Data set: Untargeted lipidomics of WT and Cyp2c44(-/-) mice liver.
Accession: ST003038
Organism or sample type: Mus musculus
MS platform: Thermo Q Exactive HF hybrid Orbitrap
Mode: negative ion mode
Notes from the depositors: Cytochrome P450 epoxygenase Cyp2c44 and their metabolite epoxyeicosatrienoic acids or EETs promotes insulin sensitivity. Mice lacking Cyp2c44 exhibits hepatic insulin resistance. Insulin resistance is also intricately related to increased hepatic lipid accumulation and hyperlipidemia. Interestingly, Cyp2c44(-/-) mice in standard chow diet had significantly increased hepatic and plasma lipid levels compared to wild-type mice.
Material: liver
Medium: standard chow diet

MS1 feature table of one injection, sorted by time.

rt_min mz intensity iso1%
7.95 855.5035 1.3e7 52
7.95 734.4776 9.6e6 48
7.95 616.4617 2.3e6 37
7.95 924.5767 1.8e6 55
7.95 577.5200 1.6e6 40
7.96 822.5319 1.5e7 46
7.96 507.4785 7.1e6 37
7.96 795.5198 4.6e6 48
7.98 848.5458 7.4e7 51
7.98 824.5460 3.9e7 50
7.98 780.4831 2.8e6 50
7.98 743.4886 1.7e6 50
7.98 901.5433 1.7e6 54
8.00 537.4893 2.0e6 42
8.04 874.5615 1.1e8 54
8.04 816.5196 1.4e7 52
8.04 769.5034 1.3e7 45
8.04 810.5086 1.1e7 51
8.04 771.5178 6.9e6 42
8.04 842.5344 3.9e6 51
8.06 652.4560 1.4e6 34
8.08 881.5189 3.3e7 55
8.08 736.4932 7.1e6 43
8.08 907.5347 5.0e6 55
8.08 521.4941 1.6e6 36
8.10 760.4933 1.0e8 47
8.10 588.4667 1.7e7 36
8.10 790.5038 7.4e6 47
8.10 900.5766 3.5e6 50
8.10 1540.0400 1.6e6 98
8.12 806.4989 1.0e8 49
8.12 832.5140 1.1e7 53
8.12 804.5201 1.9e6 51
8.13 786.5094 4.9e7 51
8.13 836.5456 1.1e7 51
8.13 792.5187 3.0e6 -
8.13 818.5330 2.6e6 -
8.13 719.5352 1.9e6 -
8.15 850.5611 7.0e7 52
8.15 774.5306 1.1e7 47
8.15 820.5140 6.7e6 51
8.15 862.5606 5.0e6 56
8.15 632.4930 4.7e6 39
8.15 745.5511 2.6e6 40
8.15 846.5295 1.9e6 49
8.17 800.5461 5.2e7 49
8.17 1580.0921 1.7e6 95
8.19 824.5463 7.8e7 51
8.21 857.5192 1.2e8 50
8.21 883.5343 6.1e7 53
8.21 736.4932 2.0e7 46
8.21 812.5251 1.6e6 -
8.23 826.5607 8.0e7 49
8.25 838.5615 5.6e6 54
8.25 808.5145 2.6e6 52
8.25 607.5674 1.6e6 46
8.25 796.5149 1.5e6 -
8.25 822.5313 1.5e6 50
8.27 876.5760 2.8e7 55
8.27 782.4990 3.6e6 49
8.33 850.5617 1.2e8 53
8.33 833.5210 3.7e6 49
8.33 745.5038 3.0e6 43
8.35 736.4934 1.4e7 44
8.35 738.5080 1.2e7 43
8.35 790.5403 4.6e6 51
8.35 788.5481 4.5e6 -
8.35 814.5624 4.4e6 50
8.35 712.4930 3.1e6 46
8.35 844.5511 2.0e6 50
8.35 733.5513 1.7e6 45
8.35 902.5922 1.5e6 50
8.37 852.5740 6.0e7 50
8.37 878.5849 5.4e6 49
8.37 859.5337 4.9e6 54
8.37 864.5760 4.8e6 55
8.37 808.5152 3.5e6 48
8.37 885.5458 2.2e6 43
8.37 602.4824 2.2e6 41
8.40 826.5619 1.2e8 50
8.42 1544.0712 2.2e6 93
8.45 788.5249 2.5e7 50
8.45 776.5462 1.1e7 47
8.45 871.5344 3.4e6 52
8.45 1584.1233 1.5e6 92
8.46 909.5504 3.5e6 59
8.48 802.5613 9.2e7 48
8.48 1560.1234 4.2e6 95
8.48 1520.0714 3.9e6 91
8.48 747.5668 2.7e6 41
8.50 834.5297 1.2e7 51
8.52 762.5091 6.5e7 49
8.52 747.5197 9.3e6 42
8.54 885.5507 1.1e8 53
8.54 852.5769 2.7e6 55
8.56 828.5771 2.3e7 51
8.58 738.5092 5.5e7 45
8.58 764.5237 4.6e7 46
8.58 840.5764 2.5e6 50
8.58 1504.0382 1.7e6 90
8.58 797.6051 1.4e6 48
8.60 810.5301 4.5e7 49
8.60 861.5512 2.8e7 52
8.60 773.5339 7.4e6 44
8.60 776.5234 6.6e6 48
8.60 836.5439 3.2e6 51
8.60 772.5294 2.7e6 -
8.60 688.4927 1.4e6 39
8.62 740.5236 5.6e7 44
8.62 878.5932 3.9e7 54
8.62 746.5135 1.1e7 -
8.62 911.5657 5.6e6 51
8.62 848.5456 4.1e6 55
8.62 799.5507 1.7e6 77
8.62 873.5506 1.5e6 55
8.63 714.5087 8.4e7 43
8.63 887.5657 6.8e7 51
8.63 786.5300 1.0e7 45
8.63 816.5774 8.0e6 -
8.63 1456.0395 1.6e6 95
8.63 1548.1005 1.6e6 96
8.63 1431.0279 1.5e6 -
8.65 899.5658 1.1e7 55
8.65 766.5343 9.8e6 43
8.65 842.5932 2.0e6 51
8.65 568.4945 1.5e6 36
8.67 854.5930 1.1e8 52
8.67 748.5295 3.8e6 46
8.69 752.5247 3.5e6 49
8.69 816.5553 3.0e6 52
8.71 804.5771 8.1e7 49
8.71 722.5139 4.7e6 46
8.71 1564.1549 3.4e6 91
8.73 778.5627 9.3e6 46
8.73 1550.1184 3.1e6 92
8.75 790.5409 5.8e7 51
8.75 1576.1338 2.2e6 98
8.77 830.5928 7.4e7 50
8.77 913.5823 1.7e6 55
8.79 582.5104 1.4e7 38
8.79 1552.1328 3.7e6 99
8.79 775.5971 3.3e6 45
8.81 766.5404 1.6e8 48
8.81 856.6081 1.9e7 53
8.81 1534.0872 7.6e6 96
8.83 788.5450 6.2e6 48
8.83 889.5815 2.7e6 53
8.83 805.5567 2.0e6 -
8.83 868.6083 1.8e6 56
8.83 1484.0725 1.6e6 97
8.84 716.5245 2.2e7 41
8.84 774.5444 6.3e6 51
8.84 1510.0874 4.5e6 94
8.84 818.5947 4.1e6 48
8.84 1185.7363 2.8e6 72
8.84 906.6243 2.1e6 56
8.87 742.5408 1.2e8 46
8.87 1486.0863 3.8e6 89
8.89 768.5548 5.9e7 48
8.89 780.5552 1.7e7 52
8.89 844.6087 8.7e6 51
8.89 776.5601 7.5e6 51
8.89 790.5981 3.8e6 50
8.89 633.6193 2.5e6 51
8.89 584.5261 2.2e6 38
8.89 908.6383 1.4e6 55
8.90 750.5455 3.2e7 47
8.90 818.5716 1.7e7 53
8.90 764.5832 3.7e6 -
8.90 789.6132 2.5e6 -
8.90 870.6239 1.7e6 56
8.92 882.6239 1.1e7 52
8.92 730.5406 4.5e6 47
8.94 832.6087 8.9e7 51
8.94 756.5561 1.0e7 47
8.94 700.5294 7.1e6 44
8.96 858.6237 2.4e7 54
8.96 806.5934 1.6e7 47
8.96 726.5455 1.2e7 46
8.96 663.5213 3.3e6 47
8.96 812.5826 1.6e6 58
8.98 794.5720 3.3e7 49
8.98 855.6607 2.0e7 53
8.98 828.5932 2.9e6 55
8.98 637.5055 2.5e6 40
8.98 782.5671 2.4e6 49
8.98 816.5774 1.8e6 55
8.98 842.5919 1.5e6 55
9.00 829.6453 3.0e7 52
9.00 1187.7520 2.2e6 70
9.01 744.5564 6.1e7 46
9.01 803.6290 3.6e7 50
9.01 802.5767 9.4e6 53
9.01 662.5733 7.8e6 45
9.01 884.6376 3.1e6 56
9.01 1482.9064 1.7e6 79
9.03 770.5717 3.1e7 50
9.03 718.5403 5.5e6 39
9.03 688.5891 4.7e6 47
9.03 733.7086 1.4e6 49
